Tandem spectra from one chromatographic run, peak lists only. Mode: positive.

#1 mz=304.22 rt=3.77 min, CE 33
strong (>30%): 286.80
medium (5-30%): 198.98 200.19 286.13
weak (<5%): 110.94 218.31 271.19 285.27

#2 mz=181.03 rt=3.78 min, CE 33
strong (>30%): 132.99 133.97
medium (5-30%): 131.93 134.94 162.15 162.96
weak (<5%): 148.95 160.90 163.92

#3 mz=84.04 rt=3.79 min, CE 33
strong (>30%): 83.93
medium (5-30%): 83.16

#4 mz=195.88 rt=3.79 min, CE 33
strong (>30%): 163.92
medium (5-30%): 163.15 177.08 178.03 181.71
weak (<5%): 133.99 135.04 149.10 167.02 178.99

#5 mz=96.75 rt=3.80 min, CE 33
strong (>30%): 95.92 96.88

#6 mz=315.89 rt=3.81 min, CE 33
strong (>30%): 299.19
medium (5-30%): 245.22 269.15 283.13 288.08 297.27 298.40
weak (<5%): 163.09 164.98 175.54 177.16 186.88 212.12 223.00 258.25 270.26 271.22 279.30 280.22 281.15 284.12 287.17

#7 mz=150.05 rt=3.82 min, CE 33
strong (>30%): 150.01
medium (5-30%): 123.09 131.06 132.00
weak (<5%): 122.04 130.01 133.05 147.98

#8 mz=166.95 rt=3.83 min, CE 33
strong (>30%): 134.92 149.01 150.00
medium (5-30%): 119.97 120.98 134.27 137.85 148.00 152.86
weak (<5%): 83.99 100.91 104.83 106.86 108.98 110.92 122.04 123.09 124.02 125.00 135.94 138.95 167.07

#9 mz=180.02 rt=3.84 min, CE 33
strong (>30%): 132.95 163.00
medium (5-30%): 132.04 134.07
weak (<5%): 135.07 148.09 151.11 160.99 161.85

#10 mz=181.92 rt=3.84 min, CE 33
strong (>30%): 133.04 134.09 135.04
medium (5-30%): 149.99 163.05 164.05
weak (<5%): 136.11 148.93 161.00 162.03 167.58

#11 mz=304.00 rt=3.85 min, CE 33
strong (>30%): 286.85
medium (5-30%): 199.17 285.19
weak (<5%): 111.13 166.17 173.19 257.10 271.08 272.11

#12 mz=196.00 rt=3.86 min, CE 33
strong (>30%): 163.88
medium (5-30%): 150.08 162.92 176.99 178.06
weak (<5%): 134.15 135.07 149.02 167.00 168.04 179.11 181.26 181.95

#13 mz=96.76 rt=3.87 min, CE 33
strong (>30%): 95.89 96.87

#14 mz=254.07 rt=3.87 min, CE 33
strong (>30%): 237.00
weak (<5%): 149.04 235.09

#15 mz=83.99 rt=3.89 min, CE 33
strong (>30%): 83.93
medium (5-30%): 83.01

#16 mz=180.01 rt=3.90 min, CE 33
strong (>30%): 133.00 133.98 162.95
medium (5-30%): 131.93 134.95 160.90 162.18
weak (<5%): 131.26 146.99 147.99 151.16 152.14 159.73 180.25

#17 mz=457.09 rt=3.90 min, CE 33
strong (>30%): 191.21 439.16
medium (5-30%): 133.12 208.98 403.23 421.15
weak (<5%): 173.09 231.09 335.32 337.06 377.28 395.25 411.43

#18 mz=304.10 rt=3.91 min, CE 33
strong (>30%): 286.77
medium (5-30%): 199.20
weak (<5%): 110.97 248.31 271.10 285.26

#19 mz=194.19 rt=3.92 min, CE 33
strong (>30%): 166.01
medium (5-30%): 167.10
weak (<5%): 138.10 162.08

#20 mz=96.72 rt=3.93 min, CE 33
strong (>30%): 95.90 96.94

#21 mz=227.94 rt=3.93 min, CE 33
strong (>30%): 211.17
medium (5-30%): 195.09 209.17 210.54
weak (<5%): 151.05 158.97 191.22 196.18 199.37 200.17

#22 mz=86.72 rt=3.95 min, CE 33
strong (>30%): 85.95 86.91

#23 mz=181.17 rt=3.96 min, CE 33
strong (>30%): 132.99 134.02
medium (5-30%): 132.15 135.00 163.08
weak (<5%): 136.04 149.02 161.12 162.13 164.14

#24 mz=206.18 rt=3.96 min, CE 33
strong (>30%): 188.89
medium (5-30%): 187.10
weak (<5%): 170.05 171.05

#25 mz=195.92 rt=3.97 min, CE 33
strong (>30%): 149.94 163.95
medium (5-30%): 163.01 177.27 178.12 181.84
weak (<5%): 133.09 134.07 135.10 149.18 166.97 168.14 179.00 181.15

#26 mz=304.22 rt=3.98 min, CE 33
strong (>30%): 286.84
medium (5-30%): 133.97 135.04 135.99 199.06 285.25
weak (<5%): 111.04 133.05 137.03 257.19 258.16 271.32 272.22 273.31 285.94

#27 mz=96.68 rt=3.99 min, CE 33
strong (>30%): 96.81
weak (<5%): 68.96

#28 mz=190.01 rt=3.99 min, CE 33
strong (>30%): 173.05
medium (5-30%): 155.01

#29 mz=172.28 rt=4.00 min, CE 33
strong (>30%): 154.04
medium (5-30%): 108.99 155.09
weak (<5%): 111.12 136.14 136.93

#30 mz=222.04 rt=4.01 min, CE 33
strong (>30%): 175.04 191.05 203.16 204.01 205.05
medium (5-30%): 127.01 147.03 150.91 161.09 163.10 165.18 172.16 176.94 178.18 188.95 189.79 193.06 194.22 195.10 206.17 207.16 207.98

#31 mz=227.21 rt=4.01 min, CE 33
strong (>30%): 195.10 209.13
weak (<5%): 180.26 196.08 210.17

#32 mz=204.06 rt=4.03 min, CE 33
strong (>30%): 185.04 186.10 187.10
medium (5-30%): 168.01 168.94 171.02
weak (<5%): 133.16 145.00 147.14 157.08 158.08 159.01 160.03 161.08 162.10 167.16 172.05 174.09 175.07 176.07 177.17

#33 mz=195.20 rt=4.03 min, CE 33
strong (>30%): 162.99 177.12
medium (5-30%): 134.10 135.01 149.11 149.94 161.98 164.08 166.10 167.12 176.06 178.09
weak (<5%): 89.02 108.94 121.09 132.95 138.24 148.00 151.03 153.03 179.32 195.05

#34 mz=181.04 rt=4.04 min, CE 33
strong (>30%): 132.88 133.92
medium (5-30%): 131.93 134.99 162.24 163.08
weak (<5%): 148.97 161.00 164.14

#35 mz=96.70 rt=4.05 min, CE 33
strong (>30%): 97.00
weak (<5%): 69.02

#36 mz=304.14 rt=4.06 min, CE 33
strong (>30%): 286.72
medium (5-30%): 198.99
weak (<5%): 110.92 271.07 272.09 285.36

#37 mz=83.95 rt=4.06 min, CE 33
strong (>30%): 83.80
weak (<5%): 76.01 76.88

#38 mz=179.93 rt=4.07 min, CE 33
strong (>30%): 131.88 132.91 133.98 162.97
medium (5-30%): 151.06 160.89 162.16
weak (<5%): 94.85 122.82 135.02 137.07 144.95 147.02 148.06 152.03 159.87 165.78 180.03

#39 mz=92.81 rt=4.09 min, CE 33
strong (>30%): 93.03
medium (5-30%): 60.80
weak (<5%): 57.95 74.90

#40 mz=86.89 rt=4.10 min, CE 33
strong (>30%): 86.91
weak (<5%): 68.96

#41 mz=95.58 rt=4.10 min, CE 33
strong (>30%): 94.89 95.89

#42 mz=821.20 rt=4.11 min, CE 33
strong (>30%): 627.45 659.26 803.53
medium (5-30%): 303.12 583.54 641.55 789.34
weak (<5%): 285.27 476.33 494.29 599.56 788.67

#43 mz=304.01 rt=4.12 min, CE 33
strong (>30%): 286.97
medium (5-30%): 198.99 285.33 286.37
weak (<5%): 111.07 247.28 257.23 271.04 272.04

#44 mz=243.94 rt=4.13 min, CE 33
strong (>30%): 226.98
medium (5-30%): 225.16
weak (<5%): 140.03 197.33 198.03 201.08 209.20 210.99 211.99 215.22 229.13

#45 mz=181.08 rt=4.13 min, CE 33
strong (>30%): 133.04 133.94 162.96
medium (5-30%): 131.99 134.96 161.95
weak (<5%): 125.03 148.08 149.01 160.97 164.09

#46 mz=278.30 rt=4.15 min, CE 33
strong (>30%): 233.04
medium (5-30%): 90.88 104.93 117.02 155.00 191.14 234.18
weak (<5%): 83.96 92.00 118.04 140.95 156.03 178.16 179.11 192.06 205.17 207.14

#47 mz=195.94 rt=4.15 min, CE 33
strong (>30%): 163.96
medium (5-30%): 133.94 163.09 177.06 178.03 181.73
weak (<5%): 88.83 99.99 132.92 135.07 136.01 138.94 148.94 150.00 151.07 153.06 167.15 168.06 179.02 181.02 186.97

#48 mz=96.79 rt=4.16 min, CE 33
strong (>30%): 96.84
weak (<5%): 68.97

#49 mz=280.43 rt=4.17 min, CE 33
strong (>30%): 234.09
medium (5-30%): 90.92 91.94 104.89 106.00 116.98 118.08 156.16 192.04 204.91 233.10 235.21
weak (<5%): 141.94 148.98 155.04 179.08 179.96 191.10 193.08 206.12 219.18 232.48

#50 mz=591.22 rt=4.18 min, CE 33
strong (>30%): 278.27
weak (<5%): 233.32

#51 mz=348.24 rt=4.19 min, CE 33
strong (>30%): 331.01
medium (5-30%): 209.06 313.04
weak (<5%): 227.07

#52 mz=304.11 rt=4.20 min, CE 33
strong (>30%): 286.84
medium (5-30%): 198.97 285.46
weak (<5%): 110.97 246.99 272.18 286.11

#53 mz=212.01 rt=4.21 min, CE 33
strong (>30%): 195.06
weak (<5%): 193.09

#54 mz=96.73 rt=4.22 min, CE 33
strong (>30%): 95.86 96.95

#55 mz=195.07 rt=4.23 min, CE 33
strong (>30%): 134.02
medium (5-30%): 133.03 134.96

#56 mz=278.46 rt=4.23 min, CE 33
strong (>30%): 149.03 204.83
medium (5-30%): 223.12 233.12
weak (<5%): 91.00 104.84 116.99 155.17 166.98 191.14 195.12 234.11 235.12 260.24 261.25

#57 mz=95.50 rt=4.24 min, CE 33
strong (>30%): 94.92 95.90

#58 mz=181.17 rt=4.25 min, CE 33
strong (>30%): 133.07 134.05
medium (5-30%): 132.04 135.03 149.01 161.90 162.98
weak (<5%): 136.01 148.11 160.90 163.90

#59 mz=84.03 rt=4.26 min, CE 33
strong (>30%): 83.79
weak (<5%): 54.97

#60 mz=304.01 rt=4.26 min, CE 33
strong (>30%): 286.78
medium (5-30%): 199.03 285.21 286.05
weak (<5%): 111.01 271.21 272.15

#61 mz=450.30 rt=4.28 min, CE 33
strong (>30%): 433.37

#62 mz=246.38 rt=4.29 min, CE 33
strong (>30%): 228.17
medium (5-30%): 87.88 101.98 105.93 202.23 229.31

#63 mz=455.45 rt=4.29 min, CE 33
strong (>30%): 327.25 411.37
medium (5-30%): 239.15 311.21 328.28 367.42 385.42 412.33 437.44
weak (<5%): 156.23 171.15 217.18 275.21 293.44 309.36 323.48 331.88 346.47 386.34 390.12 422.68 424.68

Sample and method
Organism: Nicotiana tabacum
Sample: method: LC-MS positive ion mode, Thermo LTQ; material: leaf; strain: White Burley
Dataset: M-CMV infected Nicotiana tabacum
